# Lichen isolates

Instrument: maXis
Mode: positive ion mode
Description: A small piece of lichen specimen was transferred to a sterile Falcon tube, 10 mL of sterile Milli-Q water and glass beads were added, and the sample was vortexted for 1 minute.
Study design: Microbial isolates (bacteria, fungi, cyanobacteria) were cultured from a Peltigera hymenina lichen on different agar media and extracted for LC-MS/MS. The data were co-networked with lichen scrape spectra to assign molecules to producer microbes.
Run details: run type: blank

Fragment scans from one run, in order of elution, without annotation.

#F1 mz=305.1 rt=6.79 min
305.2,337
305.2,999
305.0,48
303.2,74
302.9,50
299.5,61
282.9,69
282.0,52
276.8,45
271.7,45
265.5,52
264.9,43
234.5,54
230.5,51
229.9,58
211.7,57
209.1,51
204.9,42
198.7,43
195.7,48
193.2,41
158.6,41
150.1,46
140.7,57
131.4,48
115.0,46
99.3,48
46.9,58

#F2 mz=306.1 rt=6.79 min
306.2,212
306.2,999
304.3,282
295.8,241
286.9,218
281.9,229
279.8,270
266.9,241
266.3,241
265.5,270
251.8,229
245.9,218
240.9,294
218.5,206
215.9,253
196.6,270
189.1,294
165.5,288
152.6,265
151.9,241
135.0,218
120.7,212
118.4,265
87.0,212
77.4,235
75.5,235

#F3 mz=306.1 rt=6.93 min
306.2,999
301.9,186
301.6,178
294.4,218
277.0,200
273.5,195
269.7,235
268.0,200
265.1,218
264.9,222
263.9,182
262.8,186
262.5,182
259.2,266
253.5,169
251.0,182
178.3,231
172.4,182
168.0,244
161.5,213
157.4,173
148.4,257
144.3,218
142.0,182
121.1,244
113.9,195
83.4,191
69.3,173

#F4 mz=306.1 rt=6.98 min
306.2,347
306.2,999
304.2,297
298.0,338
287.0,347
285.7,347
284.6,338
281.9,363
281.2,487
280.5,429
269.4,405
245.9,297
245.1,396
237.9,503
230.9,438
225.0,380
219.9,380
209.1,528
199.1,338
169.0,429
152.4,314
151.1,338
105.1,305
94.4,495

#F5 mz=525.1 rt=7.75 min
525.3,999
525.0,72
507.5,85
505.3,93
494.6,72
482.4,71
479.5,93
470.8,88
453.8,66
450.9,72
442.3,60
434.6,88
434.2,79
428.2,83
424.4,98
405.5,72
334.9,62
314.0,102
310.9,69
261.1,83
243.1,71
238.0,69
100.1,64
81.0,69

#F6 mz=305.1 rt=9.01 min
305.2,300
305.2,999
303.3,77
303.2,73
283.4,89
281.2,88
263.9,64
263.9,71
261.0,70
256.9,71
254.9,64
248.9,75
245.0,77
243.6,77
227.9,80
220.8,89
219.0,64
207.1,66
201.1,64
200.0,95
195.3,73
129.2,73
110.1,79
86.4,66
55.6,71

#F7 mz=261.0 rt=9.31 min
261.1,999
261.1,62
255.0,76
251.0,80
243.5,90
237.9,67
237.5,67
236.0,78
226.8,97
225.1,71
223.0,76
212.9,64
211.9,69
203.4,78
203.0,69
186.3,78
165.7,112
139.5,74
120.0,86
111.8,67
95.5,78
77.5,62

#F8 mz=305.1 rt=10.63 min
305.2,257
305.2,999
303.0,61
282.5,51
281.9,68
280.9,55
272.2,48
271.6,82
270.9,54
241.8,83
236.1,69
211.2,68
205.0,70
192.4,58
174.9,64
161.1,54
121.9,50
115.0,51
114.1,48
83.6,69
64.5,51
57.0,59

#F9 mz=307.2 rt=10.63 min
307.1,84
306.9,80
305.2,399
305.2,999
305.0,76
255.3,96
245.3,115
238.9,106
220.0,84
209.1,86
203.9,76
161.1,104
160.0,70

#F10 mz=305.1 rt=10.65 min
305.2,383
305.2,999
304.9,42
300.1,52
291.4,50
286.9,43
280.7,59
276.9,42
275.1,54
269.1,51
264.9,50
263.9,71
258.5,57
255.5,42
229.0,51
218.3,51
206.8,48
195.0,53
193.1,46
175.5,53
175.0,53
171.0,50
170.5,42
167.0,64
163.0,52
147.0,46
138.0,52
102.7,45

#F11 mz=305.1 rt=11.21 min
305.2,256
305.2,999
287.2,76
287.1,56
282.1,83
281.0,60
271.5,92
265.9,64
265.0,54
257.9,71
245.9,52
244.6,66
239.4,52
229.8,62
229.1,52
217.1,59
209.4,52
208.9,52
201.1,67
194.0,58
191.9,66
189.6,52
176.1,71
166.0,52
103.1,64
96.4,62
92.7,55
82.5,60

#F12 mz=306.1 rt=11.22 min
306.3,999
306.2,947
303.4,506
283.9,545
279.6,532
246.2,662
245.9,584
223.0,597
209.4,506
208.9,506
206.2,558
178.9,545
151.8,519
138.1,688
120.8,675
99.2,558
93.2,493
81.0,584

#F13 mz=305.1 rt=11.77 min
305.2,280
305.2,999
304.9,79
304.9,54
303.2,63
303.2,51
303.2,61
297.1,51
287.1,54
283.0,55
280.9,52
280.8,54
278.9,70
276.7,71
261.9,56
227.5,70
218.0,54
215.4,49
207.1,93
206.4,49
205.1,49
204.9,49
190.1,54
183.5,67
176.0,49
146.0,52
137.1,54
126.2,67

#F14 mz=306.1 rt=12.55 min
306.2,586
306.2,388
306.2,999
304.3,553
304.1,371
296.5,380
282.5,363
280.9,413
277.9,388
269.7,429
264.9,347
263.9,363
247.1,503
243.1,413
225.9,404
216.0,413
205.9,347
188.0,355
180.3,338
173.8,396
156.4,388
155.7,396
140.0,487
119.5,553
112.1,413
103.5,396
86.2,404
50.3,338

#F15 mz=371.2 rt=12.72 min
371.3,80
371.3,91
371.2,76
369.3,78
369.2,91
368.8,80
349.8,117
270.0,54
269.3,82
268.3,999
265.5,139
226.8,82
225.1,80
219.1,96
199.9,76
173.1,139
145.5,87
137.1,98
131.0,96
63.9,98
61.6,91
57.4,91

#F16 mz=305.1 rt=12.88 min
305.3,52
305.2,134
305.2,55
305.2,999
305.1,106
304.9,71
304.7,49
303.1,54
303.0,63
302.9,45
301.9,53
288.9,48
286.9,58
272.7,46
263.9,57
261.6,48
246.7,46
242.9,49
235.3,52
199.0,59
192.9,54
190.9,45
186.2,55
165.4,72
139.6,48

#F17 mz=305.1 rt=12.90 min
305.2,206
305.2,999
304.9,40
303.2,39
303.1,41
303.1,49
294.1,49
283.9,52
281.9,60
273.0,49
255.9,48
246.9,60
245.3,41
236.9,41
227.9,54
219.4,50
217.6,43
205.0,56
196.9,51
194.9,43
194.4,60
186.0,42
171.3,55
149.0,41
145.1,40
107.4,41
103.4,50
59.6,42

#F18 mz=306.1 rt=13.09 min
306.2,859
306.2,999
300.9,264
284.4,272
278.2,272
277.9,264
273.2,323
263.1,323
242.1,330
239.2,287
227.8,316
219.4,257
207.1,272
206.1,287
193.7,330
182.1,287
179.0,323
159.1,330
119.4,397
107.2,309
104.9,279
94.2,287
92.9,352
50.1,257

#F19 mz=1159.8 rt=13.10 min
1125.0,56
1099.7,53
947.0,58
946.0,56
944.0,162
943.5,86
780.0,87
698.2,84
302.0,52
241.2,74
240.2,124
239.2,63
239.2,999
239.1,69
211.4,59
205.6,68
189.4,78
181.4,59
142.0,84
128.3,97

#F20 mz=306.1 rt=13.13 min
306.3,388
306.2,999
304.2,339
301.9,355
299.6,289
294.1,413
268.3,355
267.1,347
261.1,355
256.1,363
241.2,297
239.2,198
237.9,380
219.2,355
185.0,339
182.6,339
177.0,446
172.9,330
161.0,363
146.6,297
137.1,421
89.3,322
82.6,396
51.7,330

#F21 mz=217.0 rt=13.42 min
217.1,999
200.2,49
199.1,42
194.9,52
188.5,42
178.9,56
177.0,43
159.6,74
140.7,61
137.8,62
132.9,48
129.1,42
111.1,203
103.2,41
91.9,41
87.3,43
71.1,48
61.3,42

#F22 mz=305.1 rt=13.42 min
305.2,146
305.2,999
305.1,117
303.2,64
303.1,75
290.8,91
285.3,68
283.9,102
280.9,70
268.9,86
263.9,55
263.5,82
239.2,134
228.4,88
223.1,75
222.1,73
218.3,66
197.9,75
190.1,77
149.1,93
141.3,71
133.9,82
127.4,115
91.3,102
61.5,82
52.2,106
50.0,99
47.8,75

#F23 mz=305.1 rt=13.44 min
305.2,201
305.2,999
302.9,53
299.7,63
290.2,46
283.9,57
282.6,62
280.9,43
272.7,52
263.9,92
251.9,45
245.0,48
243.9,71
241.9,43
239.2,67
239.0,55
229.2,61
222.0,43
198.8,47
176.6,56
167.3,46
149.0,55
131.0,51
130.0,43
122.7,45
110.4,83
107.1,57
92.1,43

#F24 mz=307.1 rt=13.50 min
307.3,45
307.2,48
307.2,68
307.2,64
305.2,111
305.2,999
300.7,67
288.3,42
271.5,67
266.9,51
246.1,52
245.9,51
239.2,45
238.9,44
234.4,62
223.0,48
222.9,46
207.9,45
205.0,51
195.1,74
167.2,66
143.1,42
141.1,55
115.3,44
96.7,42
95.2,44
83.6,66
48.5,55

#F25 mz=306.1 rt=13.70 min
306.2,999
304.2,269
291.0,300
283.8,323
274.7,277
268.7,269
267.1,300
263.8,292
239.2,400
238.1,338
237.9,323
226.9,346
214.1,407
214.0,323
206.9,369
201.9,415
187.3,423
185.9,338
185.0,284
184.5,384
182.2,307
169.8,353
153.5,323
153.3,346
131.1,338
121.1,346
77.8,377
54.1,407

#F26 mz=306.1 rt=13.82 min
306.2,248
306.2,999
303.3,333
280.9,299
249.9,324
239.2,367
224.2,342
221.9,299
215.2,316
185.9,376
181.9,350
168.5,538
165.0,427
159.7,427
143.9,418
134.8,555
77.1,555
72.2,436

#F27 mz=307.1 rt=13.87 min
307.3,68
307.2,51
307.1,46
305.3,142
305.2,999
300.6,52
287.7,52
269.1,45
265.9,48
263.9,45
263.2,45
262.1,62
258.9,58
245.9,61
239.2,110
221.9,59
202.9,46
201.0,56
191.6,50
186.2,51
182.2,56
177.9,43
169.9,66
148.3,46
145.8,71
145.7,54
131.7,73
45.4,57

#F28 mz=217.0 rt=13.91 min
217.1,999
216.7,93
215.2,74
199.8,92
197.2,65
181.5,74
181.1,107
180.9,69
175.8,66
175.1,65
171.8,80
151.4,107
143.4,57
141.0,92
125.6,69
117.9,55
117.4,68
108.0,62
106.5,62
96.0,57
79.2,74
67.1,62
54.0,96

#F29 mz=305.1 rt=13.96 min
305.2,176
305.2,999
305.1,49
304.9,64
303.1,43
302.9,53
289.1,49
287.2,53
280.9,56
268.0,51
263.9,34
263.1,45
257.9,50
237.1,59
208.9,45
201.2,49
162.9,64
156.9,51
145.9,41
125.1,44
62.0,54
51.9,53

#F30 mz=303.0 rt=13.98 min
303.2,232
303.1,999
303.0,208
301.2,203
292.8,236
290.5,275
290.1,222
287.9,193
284.8,203
272.7,174
268.9,265
261.9,246
257.2,179
246.2,198
227.0,179
223.7,222
218.6,174
202.5,222
193.9,179
186.5,275
182.4,241
175.0,183
172.1,222
144.9,232
81.6,319
80.0,198
72.6,217
49.3,222

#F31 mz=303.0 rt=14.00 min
303.2,110
303.2,116
303.1,999
302.9,126
301.2,223
301.1,121
301.1,145
294.2,129
292.5,121
292.1,126
282.9,113
280.9,105
247.1,113
242.2,105
240.8,131
226.9,108
209.1,142
202.2,176
189.0,116
173.8,142
172.9,103
170.5,103
160.9,124
151.7,155
129.4,103
105.1,131
99.8,116
65.5,131

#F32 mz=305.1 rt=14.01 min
305.2,307
305.2,999
304.9,59
303.2,66
303.1,515
303.0,86
291.6,70
277.3,74
265.9,95
263.9,68
250.4,95
246.9,68
241.2,66
239.7,86
237.9,109
220.9,65
207.1,72
195.9,79
190.7,81
182.0,108
165.0,81
158.9,63
133.6,97
129.9,74
116.2,63
76.0,88
58.8,79
50.9,75

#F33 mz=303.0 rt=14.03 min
303.1,999
302.9,179
301.2,113
301.2,204
293.1,159
280.9,122
268.5,104
264.9,100
261.2,100
257.9,120
254.9,93
252.9,97
231.8,102
219.2,120
214.2,116
208.9,170
164.3,93
163.1,97
149.4,129
147.4,104
147.0,104
140.9,97
115.0,104
111.0,118
105.3,134
97.1,120
87.7,116
53.1,106

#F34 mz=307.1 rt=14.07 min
307.3,74
307.2,122
305.2,101
305.2,999
305.1,47
304.2,48
301.3,57
277.2,48
276.0,59
267.9,48
266.9,51
263.9,46
241.3,47
239.9,56
226.0,46
223.7,41
208.9,41
185.0,46
184.9,62
183.6,43
176.5,41
174.9,49
152.2,41
133.4,46
87.9,57
71.8,62
60.3,44
54.9,72

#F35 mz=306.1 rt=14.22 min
306.3,145
306.2,999
297.2,177
281.9,121
266.9,142
262.9,151
245.9,112
240.2,127
239.8,118
227.8,162
226.0,177
220.5,115
214.1,103
211.0,118
206.1,136
195.0,124
174.9,133
171.2,151
152.1,124
152.0,127
142.9,130
135.3,121
132.5,124
117.6,109
70.5,130

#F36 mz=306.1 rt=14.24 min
306.2,999
306.1,282
304.2,231
303.9,250
297.2,333
288.2,308
280.9,314
220.4,327
197.1,263
195.7,295
193.1,275
170.4,224
157.0,308
152.7,243
131.2,320
117.3,301
78.9,333
76.4,295
75.2,384
54.9,314

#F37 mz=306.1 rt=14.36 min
306.2,421
306.2,999
303.1,512
297.9,657
297.2,473
287.2,710
286.9,526
266.5,617
249.9,486
246.9,578
241.9,617
239.4,500
233.1,723
218.8,460
208.9,473
190.5,854
179.9,526
172.0,762
169.6,552
158.1,500
140.6,578
127.9,460

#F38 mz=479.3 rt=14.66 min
479.4,999
479.3,78
477.5,71
477.3,70
476.9,70
463.4,89
462.4,75
461.4,195
458.3,76
456.5,71
423.3,73
423.2,83
421.4,159
384.1,73
376.6,70
371.6,75
370.8,80
368.5,94
329.2,88
328.3,81
321.3,247
301.8,85
241.0,78
225.2,98
199.9,96
161.1,71
131.0,71
104.8,70

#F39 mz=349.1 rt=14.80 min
349.2,999
349.0,90
347.2,96
347.1,62
338.9,87
335.4,80
330.3,67
307.3,78
307.2,108
299.9,64
293.9,82
289.2,67
281.9,78
274.1,67
273.7,66
265.9,64
264.9,64
264.1,76
250.9,82
249.1,71
249.1,76
203.9,64
178.0,69
143.1,80
123.9,85
123.0,78
112.1,87

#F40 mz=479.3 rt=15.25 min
479.4,999
479.3,57
478.9,66
477.4,105
468.5,59
468.3,62
463.4,136
462.4,319
461.4,516
455.2,64
438.3,60
423.4,72
423.4,116
422.4,55
421.4,222
419.4,59
342.9,68
323.3,63
321.3,94
249.2,55
247.1,57
227.2,59
225.1,135
127.6,59
125.1,63
115.1,63
105.0,53
71.3,69

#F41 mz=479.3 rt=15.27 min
479.4,999
479.3,59
479.2,62
477.4,96
465.5,57
463.4,136
462.4,241
461.5,67
461.4,452
460.3,62
459.2,58
454.7,55
422.4,135
421.4,144
382.7,55
362.9,63
352.5,66
323.5,67
321.3,200
291.7,61
269.4,57
251.2,61
225.1,77
214.2,57
173.1,59
163.1,55
125.1,58
91.2,62

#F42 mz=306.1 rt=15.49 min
306.3,164
306.2,214
306.2,256
306.2,999
304.2,181
304.1,147
263.9,227
254.6,260
254.6,176
182.0,218
170.0,172
154.3,151
145.8,193
140.9,201
139.9,164
119.7,151
105.5,181
99.4,151
78.6,185
73.5,172
64.2,181
60.3,210

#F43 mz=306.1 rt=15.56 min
306.3,243
306.2,999
305.8,237
304.1,226
298.5,193
296.8,210
294.6,270
276.9,215
254.2,210
249.6,309
245.9,232
242.3,243
235.1,210
218.9,204
218.5,331
216.9,237
215.1,270
201.4,210
191.8,199
190.7,265
174.3,237
153.0,248
149.0,204
141.0,193
96.4,254
69.1,326
63.8,248
45.7,254

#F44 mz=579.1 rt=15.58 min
577.4,76
577.3,144
541.0,69
489.7,86
466.8,63
452.8,88
433.0,66
323.4,68
303.1,171
302.1,296
301.1,999
300.2,85
296.1,83
281.9,66
267.7,76
265.1,63
253.1,86
242.3,102
231.7,76
224.4,73
200.9,68
184.0,78
183.3,75
169.5,71
167.4,63
87.5,78
80.8,69
50.9,83

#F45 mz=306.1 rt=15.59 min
306.2,141
306.2,128
306.2,999
303.8,110
303.0,147
271.9,168
268.6,138
261.3,125
259.5,153
257.5,110
257.1,156
252.2,113
242.3,125
217.6,138
207.1,125
207.1,156
184.9,119
184.2,110
179.8,110
164.6,122
150.0,141
149.0,309
138.9,122
125.0,165
113.1,147
108.2,159
103.5,159
76.5,134

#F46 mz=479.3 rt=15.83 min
479.6,44
479.4,999
477.4,46
477.4,47
467.9,54
463.4,47
462.4,163
461.4,515
450.4,45
423.4,53
423.4,44
422.8,46
422.4,57
421.4,157
419.4,55
412.9,46
365.8,45
354.3,48
348.1,60
339.7,49
321.3,71
304.9,48
288.1,48
227.2,45
225.1,94
213.5,48
163.1,45
95.1,43

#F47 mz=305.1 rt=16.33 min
305.2,999
304.8,26
303.2,31
303.2,26
303.2,26
303.1,51
302.9,40
294.7,34
289.4,30
270.8,36
264.1,24
257.1,26
245.1,26
228.8,33
203.5,26
198.7,24
189.0,25
187.8,29
173.1,23
164.6,24
127.7,35
122.0,30
119.3,23
72.6,36
69.4,24
58.4,25
48.8,31
46.7,30

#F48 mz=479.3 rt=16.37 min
479.4,999
479.3,33
479.1,38
479.0,35
477.8,32
463.4,90
462.4,237
461.4,433
454.6,39
424.4,32
423.4,71
422.4,51
421.4,163
418.8,38
341.1,32
322.3,34
227.1,40
225.1,114
199.1,35
199.1,36
186.9,32
185.0,36
168.1,38
125.1,32
119.0,34
111.1,55
92.4,40
56.7,40

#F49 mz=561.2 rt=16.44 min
561.4,999
561.3,61
559.6,55
559.4,38
559.3,79
541.4,52
541.1,55
525.8,72
510.2,68
494.7,70
493.2,62
475.0,51
467.4,59
467.2,68
449.1,72
439.3,75
432.6,56
411.2,52
344.1,53
298.9,49
289.1,53
275.0,59
264.9,48
249.7,61
213.2,68
211.1,68
198.9,75

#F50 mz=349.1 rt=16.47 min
349.2,44
349.2,999
348.9,41
346.2,40
339.3,41
337.2,59
308.0,40
291.2,39
260.8,48
257.0,48
251.1,50
238.0,39
235.9,57
208.8,44
208.1,48
203.5,59
197.1,39
173.1,49
162.8,40
154.5,48
149.0,42
143.3,40
132.8,45
125.1,58

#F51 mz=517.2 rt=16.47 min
517.4,999
517.2,64
515.4,53
511.7,66
501.3,69
477.9,71
433.6,62
344.9,62
333.2,76
323.2,108
320.9,74
305.2,78
279.8,76
256.2,66
186.1,76
184.9,62
169.0,83
140.0,67
